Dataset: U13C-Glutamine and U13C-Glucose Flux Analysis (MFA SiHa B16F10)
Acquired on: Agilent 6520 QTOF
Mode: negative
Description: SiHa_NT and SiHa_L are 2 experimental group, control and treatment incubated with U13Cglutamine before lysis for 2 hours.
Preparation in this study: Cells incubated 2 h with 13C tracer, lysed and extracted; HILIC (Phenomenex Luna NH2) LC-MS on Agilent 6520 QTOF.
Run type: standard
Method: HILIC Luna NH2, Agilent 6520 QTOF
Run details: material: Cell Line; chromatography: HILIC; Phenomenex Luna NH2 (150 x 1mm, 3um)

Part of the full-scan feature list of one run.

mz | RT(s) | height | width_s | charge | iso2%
432.838 | 952 | 2.7e4 | 8 | - | -
509.815 | 952 | 5.4e3 | 15 | - | -
808.655 | 952 | 4.1e3 | 5 | - | -
274.883 | 953 | 4.9e4 | 8 | - | -
396.870 | 953 | 1.6e4 | 8 | - | -
535.814 | 953 | 4.1e3 | 8 | - | -
594.784 | 953 | 3.6e3 | 5 | - | -
356.859 | 953 | 3.5e3 | 7 | - | -
431.839 | 954 | 3.1e4 | 8 | - | -
312.903 | 954 | 2.6e4 | 5 | - | -
967.008 | 954 | 1.4e4 | 324 | - | -
312.989 | 954 | 1.2e4 | 5 | - | -
955.984 | 954 | 9.2e3 | 8 | - | -
256.963 | 954 | 7.5e3 | 8 | - | -
334.940 | 954 | 3.2e3 | 5 | - | -
292.895 | 955 | 3.7e5 | 8 | - | -
353.861 | 955 | 4.4e4 | 8 | - | -
553.776 | 955 | 6.5e3 | 8 | - | -
331.002 | 955 | 5.3e3 | 8 | - | -
363.829 | 955 | 4.5e3 | 5 | - | -
334.852 | 955 | 3.9e3 | 9 | - | -
256.873 | 955 | 3.4e3 | 8 | - | -
399.845 | 955 | 3.3e3 | 8 | - | -
957.987 | 955 | 3.2e3 | 5 | - | -
275.883 | 959 | 1.1e4 | 15 | - | -
363.825 | 959 | 4.4e3 | 98 | 1 | -
398.866 | 959 | 4.2e3 | 42 | - | -
296.890 | 960 | 4.6e3 | 15 | - | -
494.803 | 960 | 4.5e3 | 15 | - | -
536.810 | 960 | 3.6e3 | 97 | - | -
397.867 | 961 | 5.7e3 | 202 | - | -
456.835 | 961 | 4.9e3 | 218 | - | -
337.900 | 964 | 6.4e3 | 54 | - | -
966.004 | 965 | 6.4e4 | 328 | - | -
381.833 | 965 | 3.4e3 | 12 | - | -
474.844 | 967 | 1.4e4 | 194 | - | -
748.678 | 967 | 6.4e3 | 8 | - | -
391.967 | 967 | 3.3e3 | 166 | - | -
996.016 | 968 | 9.0e3 | 202 | - | -
404.981 | 968 | 4.6e3 | 51 | 1 | 24
